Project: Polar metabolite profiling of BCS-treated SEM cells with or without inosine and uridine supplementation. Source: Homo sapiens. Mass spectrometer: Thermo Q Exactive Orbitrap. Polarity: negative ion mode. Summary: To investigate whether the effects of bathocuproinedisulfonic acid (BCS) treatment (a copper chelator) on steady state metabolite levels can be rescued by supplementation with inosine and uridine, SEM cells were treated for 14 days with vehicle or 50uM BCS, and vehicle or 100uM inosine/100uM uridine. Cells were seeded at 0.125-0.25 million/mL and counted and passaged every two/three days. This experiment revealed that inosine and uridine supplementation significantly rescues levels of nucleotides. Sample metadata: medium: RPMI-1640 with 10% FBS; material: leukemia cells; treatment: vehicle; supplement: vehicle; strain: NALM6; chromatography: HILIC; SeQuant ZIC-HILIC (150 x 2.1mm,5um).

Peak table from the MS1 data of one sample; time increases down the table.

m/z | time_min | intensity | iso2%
365.036 | 5.69 | 3.2e5 | -
395.022 | 5.71 | 1.2e6 | -
269.039 | 5.71 | 5.9e5 | -
372.958 | 5.71 | 5.8e5 | -
122.026 | 5.71 | 5.7e5 | -
229.016 | 5.71 | 5.6e5 | -
100.012 | 5.71 | 4.6e5 | -
399.960 | 5.71 | 3.6e5 | -
280.067 | 5.71 | 2.8e5 | -
130.024 | 5.73 | 1.4e6 | -
90.028 | 5.73 | 1.3e6 | -
641.945 | 5.73 | 5.0e5 | -
169.009 | 5.73 | 4.7e5 | -
178.993 | 5.73 | 3.9e5 | -
112.005 | 5.73 | 3.6e5 | -
288.041 | 5.75 | 1.5e6 | -
364.052 | 5.75 | 5.3e5 | -
408.059 | 5.75 | 3.7e5 | -
148.995 | 5.75 | 3.2e5 | -
758.969 | 5.77 | 1.5e6 | -
408.047 | 5.77 | 1.4e6 | -
87.009 | 5.77 | 1.3e6 | -
307.048 | 5.77 | 1.0e6 | -
425.003 | 5.77 | 9.8e5 | -
373.022 | 5.77 | 9.0e5 | -
383.047 | 5.77 | 6.7e5 | -
187.043 | 5.77 | 6.0e5 | -
605.002 | 5.77 | 4.1e5 | -
198.015 | 5.77 | 3.9e5 | -
110.026 | 5.77 | 3.4e5 | -
245.971 | 5.79 | 5.2e5 | -
290.040 | 5.79 | 5.1e5 | -
108.004 | 5.79 | 3.5e5 | -
394.870 | 5.79 | 3.4e5 | -
307.003 | 5.81 | 6.0e5 | -
94.996 | 5.81 | 5.1e5 | -
417.950 | 5.81 | 4.2e5 | -
242.176 | 5.81 | 3.4e5 | -
157.125 | 5.81 | 3.2e5 | -
390.048 | 5.81 | 3.0e5 | -
116.073 | 5.83 | 1.1e6 | -
407.028 | 5.83 | 7.6e5 | -
828.896 | 5.83 | 5.2e5 | -
134.008 | 5.83 | 3.8e5 | -
85.004 | 5.83 | 2.2e5 | -
363.996 | 5.84 | 5.6e5 | -
395.169 | 5.86 | 1.4e6 | -
88.004 | 5.86 | 2.6e5 | -
123.010 | 5.88 | 3.8e5 | -
612.991 | 5.88 | 3.1e5 | -
154.016 | 5.90 | 1.6e6 | -
122.087 | 5.90 | 8.1e5 | -
759.973 | 5.90 | 5.7e5 | -
393.037 | 5.90 | 3.7e5 | -
815.923 | 5.92 | 5.6e5 | -
306.971 | 5.92 | 5.0e5 | -
352.981 | 5.92 | 2.1e5 | -
379.978 | 5.94 | 3.7e5 | -
154.997 | 5.94 | 3.2e5 | -
98.994 | 5.94 | 2.7e5 | -
306.962 | 5.96 | 4.4e5 | -
73.029 | 5.96 | 3.1e5 | -
685.014 | 5.96 | 2.5e5 | -
122.989 | 5.98 | 2.5e5 | -
408.059 | 5.98 | 2.0e5 | -
472.942 | 5.98 | 1.9e5 | -
395.037 | 6.00 | 4.0e5 | -
822.913 | 6.00 | 4.0e5 | -
588.991 | 6.00 | 3.0e5 | -
148.995 | 6.00 | 2.2e5 | -
395.176 | 6.02 | 1.7e6 | -
338.958 | 6.02 | 3.1e5 | -
226.019 | 6.02 | 3.1e5 | -
88.218 | 6.02 | 1.9e5 | -
276.016 | 6.04 | 3.6e5 | -
395.758 | 6.04 | 3.3e5 | -
395.029 | 6.06 | 4.6e5 | -
294.993 | 6.06 | 3.3e5 | -
169.989 | 6.06 | 3.0e5 | -
735.176 | 6.06 | 2.3e5 | -
813.925 | 6.07 | 1.5e6 | -
115.022 | 6.07 | 1.9e5 | -
395.989 | 6.09 | 6.3e5 | -
492.932 | 6.09 | 3.7e5 | -
277.944 | 6.09 | 2.9e5 | -
306.971 | 6.11 | 9.2e5 | -
307.000 | 6.11 | 3.6e5 | -
395.170 | 6.13 | 1.2e6 | -
120.071 | 6.13 | 5.7e5 | -
170.011 | 6.13 | 2.0e5 | -
76.748 | 6.13 | 1.8e5 | -
814.921 | 6.15 | 1.0e6 | -
141.018 | 6.15 | 3.9e5 | -
137.037 | 6.15 | 2.8e5 | -
177.980 | 6.15 | 2.7e5 | -
169.997 | 6.15 | 2.3e5 | -
197.978 | 6.15 | 2.2e5 | -
201.026 | 6.17 | 8.5e5 | -
153.990 | 6.17 | 2.8e5 | -
836.905 | 6.17 | 2.1e5 | -
106.997 | 6.19 | 3.9e5 | -
394.884 | 6.19 | 3.3e5 | -
395.053 | 6.19 | 2.7e5 | -
173.027 | 6.21 | 1.2e6 | -
247.027 | 6.21 | 1.0e6 | -
274.025 | 6.21 | 1.0e6 | -
520.963 | 6.21 | 8.1e5 | -
158.015 | 6.21 | 5.8e5 | -
261.043 | 6.21 | 4.2e5 | -
172.031 | 6.21 | 3.8e5 | -
291.053 | 6.21 | 3.1e5 | -
372.026 | 6.21 | 2.7e5 | -
302.052 | 6.21 | 2.7e5 | -
320.063 | 6.21 | 2.6e5 | -
147.051 | 6.21 | 2.6e5 | -
202.041 | 6.21 | 2.6e5 | -
219.015 | 6.21 | 2.0e5 | -
333.047 | 6.23 | 7.8e5 | -
291.036 | 6.23 | 6.7e5 | -
172.027 | 6.23 | 6.5e5 | -
447.059 | 6.23 | 5.1e5 | -
407.064 | 6.23 | 4.6e5 | -
315.036 | 6.23 | 3.5e5 | -
201.982 | 6.23 | 2.8e5 | -
273.025 | 6.23 | 2.3e5 | -
349.059 | 6.23 | 2.1e5 | -
231.051 | 6.25 | 1.3e6 | -
394.764 | 6.25 | 4.8e5 | -
189.041 | 6.25 | 3.7e5 | -
345.064 | 6.25 | 3.5e5 | -
124.995 | 6.25 | 2.8e5 | -
87.045 | 6.25 | 1.9e5 | -
215.068 | 6.25 | 1.8e5 | -
119.036 | 6.27 | 1.3e6 | -
265.056 | 6.27 | 1.2e6 | -
365.995 | 6.27 | 8.8e5 | -
287.041 | 6.27 | 8.0e5 | -
288.975 | 6.27 | 4.6e5 | -
364.042 | 6.27 | 3.5e5 | -
126.021 | 6.27 | 3.4e5 | -
335.062 | 6.27 | 3.3e5 | -
395.045 | 6.27 | 2.5e5 | -
123.903 | 6.27 | 1.7e5 | -
275.004 | 6.27 | 1.5e5 | -
165.998 | 6.27 | 1.4e5 | -
124.005 | 6.27 | 1.4e5 | -
593.960 | 6.27 | 1.3e5 | -
115.005 | 6.29 | 1.6e6 | -
203.038 | 6.29 | 9.2e5 | -
187.099 | 6.29 | 8.8e5 | -
406.992 | 6.29 | 7.8e5 | -
207.052 | 6.29 | 6.2e5 | -
116.037 | 6.29 | 3.4e5 | -
425.003 | 6.29 | 2.5e5 | -
422.996 | 6.29 | 2.2e5 | -
112.014 | 6.29 | 2.0e5 | -
290.033 | 6.29 | 1.7e5 | -
361.058 | 6.29 | 1.6e5 | -
319.048 | 6.31 | 5.4e5 | -
465.070 | 6.31 | 4.4e5 | -
608.976 | 6.31 | 3.6e5 | -
159.031 | 6.31 | 3.4e5 | -
517.100 | 6.31 | 2.0e5 | -
74.025 | 6.31 | 1.7e5 | -
319.067 | 6.31 | 1.4e5 | -
254.016 | 6.32 | 1.3e6 | -
203.057 | 6.32 | 3.4e5 | -
395.180 | 6.32 | 3.3e5 | -
699.011 | 6.32 | 3.0e5 | -
144.032 | 6.32 | 2.4e5 | -
535.111 | 6.32 | 1.7e5 | -
289.029 | 6.32 | 1.4e5 | -
88.004 | 6.34 | 8.8e5 | -
462.078 | 6.34 | 8.2e5 | -
382.966 | 6.34 | 7.4e5 | -
503.048 | 6.34 | 6.0e5 | -
366.986 | 6.34 | 5.7e5 | -
236.005 | 6.34 | 4.3e5 | -
203.021 | 6.34 | 4.1e5 | -
233.048 | 6.34 | 3.5e5 | -
152.997 | 6.34 | 3.3e5 | -
321.001 | 6.34 | 2.6e5 | -
279.036 | 6.34 | 2.5e5 | -
193.036 | 6.34 | 2.3e5 | -
417.048 | 6.34 | 2.3e5 | -
237.062 | 6.34 | 2.2e5 | -
276.072 | 6.34 | 2.1e5 | -
99.006 | 6.34 | 1.4e5 | -
679.019 | 6.34 | 1.4e5 | -
423.058 | 6.36 | 1.5e6 | 12
460.078 | 6.36 | 1.2e6 | -
188.026 | 6.36 | 6.1e5 | -
142.016 | 6.36 | 5.6e5 | -
365.036 | 6.36 | 5.5e5 | -
518.963 | 6.36 | 5.4e5 | -
133.016 | 6.36 | 4.0e5 | -
187.026 | 6.36 | 3.7e5 | -
437.074 | 6.36 | 3.1e5 | -
143.036 | 6.36 | 2.9e5 | -
241.036 | 6.36 | 2.4e5 | -
